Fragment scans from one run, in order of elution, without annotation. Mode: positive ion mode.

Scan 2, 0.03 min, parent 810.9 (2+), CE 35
strong (>30%): 680.2 736.7
medium (5-30%): 665.9 666.6 681.0 722.4 723.1 737.5 787.9 788.6 793.2 794.0 1065.5 1066.6 1164.6 1165.6 1221.7 1222.6
weak (<5%): 308.3 681.6 727.8 728.7 738.2 994.4 995.7 1166.7 1223.7

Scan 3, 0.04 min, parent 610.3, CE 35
strong (>30%): 397.3 448.3
medium (5-30%): 195.1 236.2 365.3 366.2 368.3 398.3 436.2 449.3 577.3 578.3
weak (<5%): 174.3 224.2 336.4 348.3 369.2 395.3 399.5 404.3 434.3 437.3 450.3 592.4

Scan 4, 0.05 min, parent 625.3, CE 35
strong (>30%): 413.3 607.3 608.4
medium (5-30%): 195.1 381.2 395.4 414.3 593.3
weak (<5%): 354.4 363.3 368.3 382.2 396.3 411.3 412.6 448.3 450.4 575.4 594.5

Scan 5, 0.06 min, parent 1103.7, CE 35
strong (>30%): 665.3 1043.5
medium (5-30%): 339.4 485.3 486.4 607.4 608.4 632.3 647.4 648.5 666.4 667.3 834.1 891.5 892.4 893.5 1044.5 1045.6 1083.7 1084.6
weak (<5%): 487.3 633.4 835.3 859.4 875.6 989.8 1073.4 1085.6

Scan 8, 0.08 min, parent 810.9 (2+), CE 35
strong (>30%): 680.1 736.6
medium (5-30%): 665.9 666.6 681.1 722.7 737.6 788.2 793.6 1065.5 1164.6 1165.6 1221.6 1222.6
weak (<5%): 308.2 671.4 672.2 723.4 727.5 728.2 994.5 1066.6 1166.7 1223.6

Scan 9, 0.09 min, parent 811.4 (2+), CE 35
strong (>30%): 680.1 736.7
medium (5-30%): 665.9 666.6 681.2 722.5 723.1 727.8 737.7 788.2 793.3 794.1 994.5 1065.6 1164.6 1165.6 1221.7 1222.7
weak (<5%): 308.2 789.0 1066.6 1166.6 1223.6

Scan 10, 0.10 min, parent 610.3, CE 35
strong (>30%): 397.2 448.3
medium (5-30%): 195.1 236.3 365.2 368.2 398.3 436.2 449.3 577.4 578.3
weak (<5%): 174.3 192.2 224.2 336.1 366.2 369.3 380.4 381.3 395.3 399.3 434.2 437.3 450.3 579.4 591.3 592.3 593.4

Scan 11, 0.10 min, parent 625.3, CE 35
strong (>30%): 413.3 607.3 608.4
medium (5-30%): 195.2 381.2 395.3 396.3 411.3 414.2 593.4
weak (<5%): 363.1 448.2 450.3 591.4 594.4 609.3

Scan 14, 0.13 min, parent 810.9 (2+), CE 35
strong (>30%): 680.1 736.6
medium (5-30%): 665.9 666.6 681.1 722.4 723.1 727.7 737.6 788.1 793.7 994.5 1065.5 1066.6 1164.6 1165.6 1221.6 1222.6
weak (<5%): 439.3 538.4 671.1 728.3 789.0 792.8 995.6 1166.6

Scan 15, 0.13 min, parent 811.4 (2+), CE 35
strong (>30%): 680.2 736.4 737.1 788.2 1164.6
medium (5-30%): 666.1 667.0 681.1 722.6 723.7 728.2 738.1 789.2 793.7 994.6 995.5 1065.6 1066.6 1165.7 1166.6 1221.6 1222.7
weak (<5%): 308.3 421.3 538.2 727.4 794.6 1223.6

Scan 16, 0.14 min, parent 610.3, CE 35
strong (>30%): 397.2 398.3 448.3
medium (5-30%): 195.2 236.2 365.2 368.4 436.3 449.4 577.4 578.4 592.4
weak (<5%): 174.2 192.2 224.3 336.3 348.3 366.3 367.7 395.2 399.3 404.3 413.4 434.3 437.2 450.4 579.4 591.3

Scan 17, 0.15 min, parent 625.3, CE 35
strong (>30%): 413.3 607.3 608.4
medium (5-30%): 195.1 381.3 395.3 411.3 414.3 450.4 593.2
weak (<5%): 294.4 322.3 354.4 382.2 396.3 412.2 448.4 591.3 594.3

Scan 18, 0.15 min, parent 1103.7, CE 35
strong (>30%): 665.4 666.4 1043.4
medium (5-30%): 485.3 486.4 504.2 514.3 607.3 632.4 647.3 648.4 667.5 892.5 1044.4 1045.6 1083.6 1084.6 1085.8
weak (<5%): 339.4 391.3 536.5 608.3 637.5 834.3 835.1 859.4 891.5 893.4

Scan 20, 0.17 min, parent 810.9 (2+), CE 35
strong (>30%): 666.2 679.9 680.6 736.4 737.1 788.2 1164.6
medium (5-30%): 681.6 722.7 723.7 727.7 738.0 789.0 793.6 994.5 995.6 1065.5 1066.6 1165.6 1166.7 1221.6 1222.7
weak (<5%): 308.3 456.4 667.1 780.2 792.9 1223.7

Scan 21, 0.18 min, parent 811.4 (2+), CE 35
strong (>30%): 680.1 736.4 737.1
medium (5-30%): 308.2 666.1 667.1 681.1 722.7 723.6 727.6 738.1 788.2 789.2 792.9 793.6 994.7 995.6 1065.5 1066.6 1164.6 1165.6 1166.6 1221.6 1222.8
weak (<5%): 538.3 657.2 1067.7 1223.8

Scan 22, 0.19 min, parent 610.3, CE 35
strong (>30%): 397.3 448.3
medium (5-30%): 195.2 236.3 365.3 368.3 398.3 436.2 449.3 577.3 578.3
weak (<5%): 174.2 336.4 348.3 366.2 369.4 380.4 395.4 399.3 434.3 437.2 450.4 591.4 592.4 593.4

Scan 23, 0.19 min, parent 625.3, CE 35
strong (>30%): 413.2 607.4 608.3
medium (5-30%): 195.2 381.2 395.3 414.3 593.4
weak (<5%): 292.3 322.2 363.0 382.4 396.5 411.1 448.4 450.3 594.4 609.3

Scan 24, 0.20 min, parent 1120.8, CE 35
strong (>30%): 666.4 1102.5
medium (5-30%): 665.3 1044.4 1084.5 1101.4 1103.8
weak (<5%): 485.7 607.4 647.6 649.4 859.6 860.5 892.5 893.2 894.0 1045.6

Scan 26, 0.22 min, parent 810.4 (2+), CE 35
strong (>30%): 680.1 736.6
medium (5-30%): 665.9 666.7 681.2 722.3 723.1 727.7 737.6 787.9 788.6 793.2 1065.5 1066.5 1164.6 1165.6 1221.6 1222.6
weak (<5%): 308.4 538.4 671.2 728.7 789.6 794.2 994.5 995.5 1166.7 1223.7

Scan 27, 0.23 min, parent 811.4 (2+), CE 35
strong (>30%): 680.1 736.5 737.1 1164.6
medium (5-30%): 665.9 666.6 681.1 722.4 723.1 727.8 738.1 787.8 788.6 793.3 794.1 994.5 1065.5 1066.6 1165.6 1166.6 1221.6 1222.7
weak (<5%): 308.3 538.3 728.8 789.7 1067.5 1358.8

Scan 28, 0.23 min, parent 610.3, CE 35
strong (>30%): 397.2 448.3
medium (5-30%): 195.1 236.2 365.3 366.3 368.3 398.4 436.4 449.3 577.4 578.4
weak (<5%): 174.1 224.2 369.2 380.3 395.3 399.3 413.3 434.2 435.7 437.4 450.3 591.3 592.4 593.4

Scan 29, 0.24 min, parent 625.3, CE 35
strong (>30%): 413.3 607.4 608.4
medium (5-30%): 195.2 381.3 395.3 411.3 414.3 593.3 594.3
weak (<5%): 290.2 353.5 363.2 396.3 412.1 436.4 448.4 450.4 451.4 609.3

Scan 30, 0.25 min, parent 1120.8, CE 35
strong (>30%): 666.4 1044.6 1102.3
medium (5-30%): 665.4 892.9 893.7 1032.4 1084.1 1084.8 1103.3
weak (<5%): 485.5 504.5 647.4 667.2 835.5 860.3 921.1 1086.2 1088.4

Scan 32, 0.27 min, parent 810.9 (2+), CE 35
strong (>30%): 680.1 736.7
medium (5-30%): 665.9 666.6 681.1 722.4 723.1 727.7 737.7 788.2 793.2 1065.6 1066.6 1164.6 1165.6 1221.7 1222.7
weak (<5%): 308.2 538.3 789.1 794.3 994.5 1166.7 1223.7

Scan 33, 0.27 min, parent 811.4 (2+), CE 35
strong (>30%): 736.6
medium (5-30%): 666.2 679.8 680.5 681.1 722.7 727.7 737.6 788.2 793.2 1065.6 1164.6 1165.7 1221.6 1222.7
weak (<5%): 308.2 421.3 439.3 667.2 671.4 723.6 789.2 794.2 994.5 995.6 1066.6 1067.7 1166.6

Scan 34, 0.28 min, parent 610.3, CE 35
strong (>30%): 397.3 448.3
medium (5-30%): 195.1 236.3 365.2 368.3 398.3 436.2 449.3 577.3 578.4
weak (<5%): 224.3 366.4 369.3 395.4 399.4 413.4 434.3 437.3 450.3 592.4

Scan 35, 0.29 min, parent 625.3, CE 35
strong (>30%): 413.2 607.4
medium (5-30%): 195.1 381.4 395.2 414.3 593.4 594.4 608.3
weak (<5%): 322.5 363.2 382.3 396.3 411.3 448.3 450.3 609.3

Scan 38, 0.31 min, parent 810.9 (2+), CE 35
strong (>30%): 680.1 736.7
medium (5-30%): 665.9 666.6 681.0 722.6 727.7 737.6 788.2 789.1 793.2 794.0 1065.5 1164.6 1165.6 1221.6 1222.6
weak (<5%): 308.2 538.4 667.6 671.3 723.7 728.4 994.4 995.4 1066.5 1166.7 1223.7

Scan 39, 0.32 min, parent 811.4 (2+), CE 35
strong (>30%): 736.7
medium (5-30%): 666.1 679.8 680.6 722.6 737.7 787.9 788.5 793.7 1065.6 1164.6 1165.6 1221.7 1222.6
weak (<5%): 308.3 667.1 681.6 723.7 727.7 792.8 994.7 995.6 1066.5 1136.8 1166.8

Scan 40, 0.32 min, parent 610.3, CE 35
strong (>30%): 397.3 448.3
medium (5-30%): 195.1 236.2 365.3 368.4 396.6 398.4 436.3 449.3 577.3 578.3
weak (<5%): 174.2 192.1 224.2 337.4 348.2 366.4 395.3 399.4 434.2 437.3 450.2 592.5 593.4

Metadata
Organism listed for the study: Glycine max
Mass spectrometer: LTQ-FT (Thermo Fisher Scientific)
This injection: cultivar: Kamogawashichiri; organism: Glycine max; tissue: green seed
Project: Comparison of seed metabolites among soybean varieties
